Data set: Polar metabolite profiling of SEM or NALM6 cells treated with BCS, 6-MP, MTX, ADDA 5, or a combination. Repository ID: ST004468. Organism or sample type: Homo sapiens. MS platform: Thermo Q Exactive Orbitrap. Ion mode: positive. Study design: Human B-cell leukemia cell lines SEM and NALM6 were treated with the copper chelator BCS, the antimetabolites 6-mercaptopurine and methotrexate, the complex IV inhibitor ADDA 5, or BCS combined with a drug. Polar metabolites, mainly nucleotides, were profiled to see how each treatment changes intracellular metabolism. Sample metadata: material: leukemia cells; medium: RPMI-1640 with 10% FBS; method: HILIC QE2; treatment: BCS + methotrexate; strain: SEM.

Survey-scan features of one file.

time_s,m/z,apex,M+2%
607,250.092,1.3e7,1
607,118.086,2.7e6,-
607,131.118,2.0e6,-
612,428.036,6.1e6,-
613,230.066,2.0e6,-
616,166.071,2.4e8,1
616,120.066,8.2e6,-
616,320.108,5.7e6,4
616,177.087,2.2e6,-
617,608.089,3.1e6,6
622,293.097,8.2e6,3
625,210.061,6.2e6,-
625,191.066,5.6e6,-
625,192.050,5.4e6,-
626,233.027,1.9e6,-
628,350.071,5.1e6,-
628,329.061,3.7e6,-
629,291.082,2.6e6,-
633,231.011,4.6e6,-
633,204.050,4.2e6,-
636,314.108,2.3e6,-
638,165.087,3.3e7,-
638,216.087,1.2e7,-
638,231.097,6.4e6,-
638,321.092,5.8e6,-
638,296.097,5.4e6,-
638,278.087,5.1e6,-
638,365.082,4.8e6,-
638,232.081,4.2e6,-
638,257.077,4.0e6,-
638,366.066,3.8e6,-
638,118.086,3.7e6,-
638,277.103,3.4e6,-
638,249.108,3.4e6,-
638,322.076,3.0e6,-
638,196.061,2.9e6,-
638,185.092,2.7e6,-
638,294.081,2.7e6,-
638,276.071,2.5e6,-
638,339.103,2.5e6,-
638,295.113,2.2e6,-
638,303.082,2.0e6,-
638,215.103,1.9e6,-
641,263.124,4.5e6,-
648,95.060,2.9e6,-
650,216.087,2.4e6,-
654,347.072,9.0e6,3
654,369.054,3.2e6,3
663,391.098,4.5e6,7
665,340.087,1.1e7,3
668,313.066,2.6e6,-
669,210.061,1.4e7,1
672,508.003,2.3e7,3
672,529.972,8.1e6,16
672,737.994,3.4e6,20
672,405.009,2.6e6,-
672,226.056,2.0e6,-
673,365.082,9.6e6,3
673,136.062,2.7e6,-
673,570.999,2.4e6,17
673,231.011,2.2e6,-
679,165.087,2.6e6,-
685,134.045,3.4e7,1
685,177.051,3.1e7,1
685,159.040,5.3e6,-
685,88.039,3.4e6,-
687,199.033,8.3e6,1
690,247.056,2.1e6,-
695,305.098,2.6e6,-
700,190.035,3.2e6,-
700,229.045,3.2e6,-
700,225.072,2.3e6,-
700,208.045,2.1e6,-
709,346.088,2.5e6,-
709,377.082,1.9e6,5
710,216.050,3.0e6,-
710,236.124,2.3e6,-
712,364.098,1.2e7,-
713,347.072,4.5e6,-
716,247.056,3.7e6,2
719,307.077,2.6e6,-
719,123.040,2.0e6,17
722,366.066,4.0e6,3
725,322.077,3.7e6,3
727,180.087,1.7e7,1
727,162.076,1.5e7,1
727,184.108,2.3e6,-
737,484.976,3.2e6,4
739,364.098,6.4e6,-
766,306.093,1.4e7,2
766,328.075,7.7e6,2
766,263.087,6.5e6,2
798,523.998,2.0e6,3
799,385.037,2.2e6,3
801,363.055,3.6e6,3
834,101.071,3.4e6,-
843,344.058,8.4e6,2
843,322.076,8.3e6,2
846,101.071,5.2e6,-
856,155.127,2.6e6,-
886,175.119,6.0e7,-
886,101.071,5.6e6,-
891,185.127,2.0e7,-
892,101.071,5.9e6,-
1019,176.103,5.0e6,1
1070,165.087,1.6e7,1
1080,128.954,2.0e6,-
1109,171.149,2.4e6,-
1112,130.958,2.0e6,-
1119,128.960,1.9e6,-
1121,130.958,3.8e6,-
1121,128.948,3.7e6,-
1121,128.949,2.7e6,-
1123,252.928,4.2e6,-
1123,720.774,3.8e6,-
1123,381.877,2.7e6,-
1123,760.791,2.6e6,-
1123,276.914,2.4e6,-
1125,658.774,1.0e7,5
1125,530.829,9.3e6,-
1125,208.938,7.6e6,-
1125,464.882,4.5e6,-
1125,420.866,4.0e6,-
1125,466.841,2.3e6,-
1126,128.953,5.3e8,-
1126,234.918,1.5e8,-
1126,446.846,5.3e7,3
1126,486.838,3.0e7,-
1126,552.811,2.8e7,3
1126,614.810,8.0e6,4
1126,636.792,7.8e6,-
1126,314.902,7.3e6,-
1126,698.791,5.3e6,-
1126,764.737,4.1e6,8
1126,354.895,2.9e6,-
1126,541.819,2.5e6,-
1126,742.756,2.3e6,-
1126,826.738,1.9e6,-
1128,274.910,1.6e8,-
1128,340.881,1.1e8,2
1128,592.803,1.1e7,-
1128,130.958,3.7e6,-
1128,782.774,3.7e6,-
1128,804.758,2.9e6,-
1128,800.810,2.6e6,-
1128,968.775,2.3e6,-
1128,499.828,2.1e6,-
1128,990.758,2.0e6,-
1128,581.837,2.0e6,-
1129,380.874,7.7e7,-
1129,424.864,1.4e7,4
1129,402.882,1.2e7,-
1129,508.847,9.6e6,-
1129,592.829,8.2e6,-
1129,570.846,7.5e6,-
1129,676.809,6.7e6,-
1129,654.828,6.6e6,-
1129,698.765,4.2e6,-
1129,906.775,3.9e6,7
1129,716.828,3.7e6,-
1129,822.793,3.6e6,-
1129,358.892,2.6e6,-
1129,884.793,2.4e6,-
1129,526.883,2.0e6,-
1129,665.820,1.9e6,-
1131,168.946,4.2e7,-
1131,318.900,1.3e7,-
1131,486.864,6.4e6,-
1131,632.846,4.3e6,-
1131,738.811,4.0e6,-
1131,128.949,3.7e6,-
1131,548.865,3.0e6,-
1131,928.758,2.4e6,-
1131,844.774,1.9e6,-
1132,296.918,6.7e6,3
1132,235.921,4.0e6,-
1132,236.922,2.2e6,-
1134,128.958,4.1e6,-
1137,129.957,6.0e6,-
1137,128.957,3.8e6,-
1159,356.855,2.0e6,7
1160,250.891,4.4e6,7
1160,290.884,3.4e6,7
1163,144.927,2.1e7,6
1165,266.865,2.7e6,-
1165,306.858,1.9e6,15
1171,160.901,2.0e7,-
1171,282.839,2.6e6,-
1174,94.930,4.5e6,-
1174,298.813,1.9e6,29
1177,144.927,2.7e7,-
1177,128.953,2.7e7,-
1177,160.901,2.4e7,15
1177,250.891,4.2e6,-
1177,290.884,2.9e6,-
1177,78.956,2.5e6,-
1177,306.858,2.4e6,-
1180,176.875,1.4e7,22
1190,144.928,1.1e7,-
1190,128.954,6.3e6,-
